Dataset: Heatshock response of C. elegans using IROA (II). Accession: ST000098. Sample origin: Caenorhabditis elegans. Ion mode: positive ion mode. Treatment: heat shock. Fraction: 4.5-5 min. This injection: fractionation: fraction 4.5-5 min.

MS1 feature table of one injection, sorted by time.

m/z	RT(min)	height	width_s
371.2274	5.08	4.7e5	2
393.2095	5.08	1.3e6	3
300.1079	5.09	4.3e5	8
217.0972	5.12	1.9e6	3
228.1341	5.12	1.5e6	3
218.1006	5.12	1.1e6	3
227.1308	5.12	9.8e5	3
325.1621	5.14	7.9e5	4
215.1255	5.15	1.2e6	3
180.9899	5.16	5.4e5	162
158.9642	5.16	4.7e5	18
117.0910	5.18	4.6e6	3
194.1751	5.18	4.5e6	3
166.1439	5.18	3.0e6	4
150.1206	5.18	2.8e6	4
73.0649	5.19	4.4e6	5
280.1728	5.19	4.2e5	2
205.0448	5.20	1.6e6	3
240.0543	5.20	1.6e6	3
267.0151	5.20	7.8e5	2
256.0266	5.20	4.7e5	3
281.0809	5.20	4.3e5	3
81.5205	5.20	1.8e6	36
196.1544	5.21	1.4e6	3
179.1279	5.21	1.1e6	3
379.1104	5.21	4.1e5	4
131.1067	5.22	3.6e6	5
376.1003	5.22	4.9e5	5
149.0234	5.24	4.4e6	3
167.0338	5.24	8.9e5	3
348.2381	5.24	7.3e5	3
371.0075	5.24	7.2e5	2
261.9798	5.24	4.1e5	3
193.1435	5.24	3.5e6	5
287.0339	5.24	3.3e6	3
246.0074	5.24	2.9e6	3
272.9682	5.24	1.2e6	3
303.0062	5.24	9.9e5	3
210.1701	5.24	6.6e5	5
392.9894	5.24	5.7e5	2
399.0065	5.24	5.3e5	2
227.1033	5.25	1.0e6	2
313.9947	5.25	9.2e5	3
232.9797	5.25	6.3e5	4
242.0623	5.25	4.9e5	2
226.1002	5.25	4.3e5	2
220.0804	5.25	1.6e6	3
219.0738	5.25	1.6e6	2
437.2358	5.25	9.8e5	3
241.0556	5.25	5.7e5	2
226.0970	5.25	4.9e5	3
225.0935	5.25	4.7e5	2
224.0847	5.26	5.8e5	3
460.3117	5.26	5.1e5	3
217.0612	5.27	1.4e6	3
243.0505	5.27	1.0e6	3
135.0838	5.27	9.0e5	6
242.0471	5.27	5.3e5	3
221.0686	5.27	4.5e6	3
237.0304	5.27	2.8e6	3
220.0652	5.27	2.2e6	3
244.0538	5.27	1.4e6	3
238.0337	5.27	8.6e5	2
216.0520	5.28	3.9e6	3
238.2013	5.28	2.4e6	5
215.1255	5.28	2.2e6	5
219.0619	5.28	8.6e5	2
217.0444	5.28	5.9e5	3
73.0649	5.29	4.4e6	3
166.1439	5.29	1.6e6	3
194.1752	5.29	1.4e6	3
178.0863	5.30	6.1e5	3
232.1907	5.31	4.6e5	3
111.0805	5.32	9.9e5	3
209.1147	5.32	5.1e5	3
169.1223	5.39	4.4e5	3
169.0760	5.39	4.1e5	3
146.1652	5.41	7.0e5	199
481.2621	5.42	6.9e5	3
120.0557	5.44	4.4e6	10
232.1544	5.45	4.6e5	3
246.1645	5.50	4.4e5	3
240.1805	5.51	2.3e6	3
203.1391	5.51	1.3e6	3
245.1580	5.51	4.9e5	3
268.2118	5.51	4.7e5	3
166.1592	5.54	4.8e5	4
520.3331	5.54	4.5e6	3
525.2885	5.55	4.7e5	3
123.1168	5.58	7.9e5	3
170.1175	5.61	7.5e5	3
104.1070	5.63	9.3e5	329
171.1016	5.64	7.2e5	3
564.3594	5.67	2.2e6	3
123.0488	5.71	9.0e5	187
232.1544	5.73	8.2e5	3
187.0965	5.73	7.6e5	3
204.1231	5.73	7.4e5	3
169.0859	5.73	4.7e5	5
264.1958	5.74	3.0e6	3
212.1182	5.76	9.0e5	5
608.3857	5.78	1.1e6	3
72.0809	5.82	1.2e6	174
151.0353	5.83	2.1e6	262
652.4121	5.90	4.5e5	3
409.1463	5.91	1.3e6	3
424.1966	5.91	1.2e6	3
425.2001	5.91	1.1e6	3
423.1933	5.91	9.5e5	3
422.1899	5.91	5.1e5	3
454.2042	5.91	4.4e5	3
469.2547	5.91	4.2e5	3
470.2583	5.91	4.1e5	3
410.1496	5.91	1.1e6	3
172.1332	5.94	1.1e6	8
194.1153	5.95	5.2e5	6
217.1911	5.95	5.1e5	7
357.2358	5.99	4.8e5	3
122.0511	6.01	7.4e5	1
140.0682	6.04	1.2e6	293
125.0613	6.04	3.9e6	3
122.0511	6.04	3.6e6	3
143.0718	6.04	2.9e6	3
123.0544	6.04	7.8e5	3
124.0579	6.05	7.7e5	3
158.9642	6.05	6.1e5	149
142.0685	6.05	5.4e5	3
90.9767	6.05	2.6e6	191
379.2489	6.07	4.2e5	2
251.1853	6.14	2.9e6	5
296.2432	6.14	4.6e5	5
273.1672	6.16	1.2e6	5
230.1336	6.17	4.2e5	3
221.1036	6.17	4.1e5	3
139.0179	6.18	1.1e6	139
211.1854	6.19	4.6e5	3
87.0441	6.19	4.0e6	1
175.1330	6.21	5.0e5	6
117.0911	6.22	2.2e6	4
81.5205	6.22	1.5e6	8
222.1700	6.22	3.4e6	3
253.2202	6.22	1.5e6	6
190.9794	6.23	5.9e5	244
192.0618	6.23	4.1e5	268
189.1486	6.23	7.2e5	5
209.9460	6.23	5.6e5	135
208.1624	6.24	4.5e6	6
182.1904	6.24	1.0e6	3
296.9707	6.24	8.0e5	170
171.0057	6.24	7.8e5	255
168.0161	6.24	1.9e6	264
131.1067	6.26	5.1e6	10
73.0649	6.26	1.9e6	12
167.1067	6.26	5.2e5	3
220.9345	6.27	2.2e6	208
109.1013	6.27	5.6e5	4
288.9219	6.28	9.2e5	242
323.9316	6.28	4.3e5	154
179.0638	6.29	4.4e5	5
81.5205	6.32	1.3e6	4
142.1227	6.36	1.1e6	4
316.1755	6.36	7.3e5	3
222.1700	6.36	6.8e5	3
135.0805	6.37	8.8e5	3
165.0759	6.37	8.5e5	3
337.1047	6.37	6.2e5	3
205.1435	6.37	5.8e5	3
299.1489	6.37	2.4e6	3
344.2068	6.37	1.2e6	3
185.1172	6.40	6.4e5	3
167.1067	6.40	5.4e5	4
239.0890	6.40	4.5e5	3
217.1071	6.40	9.9e5	3
81.5205	6.41	1.3e6	26
227.1641	6.42	7.2e5	3
267.1566	6.42	5.8e5	3
216.1594	6.51	1.3e6	3
185.1148	6.59	4.1e6	3
180.1595	6.59	2.5e6	3
107.0703	6.59	2.1e6	3
208.1908	6.59	1.3e6	3
142.1227	6.59	1.1e6	4
89.0597	6.59	7.7e5	3
130.0863	6.59	6.2e5	3
209.0427	6.60	5.0e5	251
83.0605	6.65	5.0e6	2
203.1054	6.66	6.3e5	3
199.0884	6.66	5.5e5	3
195.0752	6.66	4.7e5	3
194.0756	6.66	4.5e5	3
200.0956	6.66	9.7e5	3
193.0723	6.66	8.5e5	3
196.0823	6.66	6.8e5	3
192.0656	6.66	6.7e5	3
309.2147	6.69	4.1e5	3
101.0598	6.69	7.1e5	7
235.1540	6.70	2.4e6	6
257.1359	6.70	1.2e6	5
280.2118	6.70	9.9e5	6
252.1805	6.70	7.0e5	6
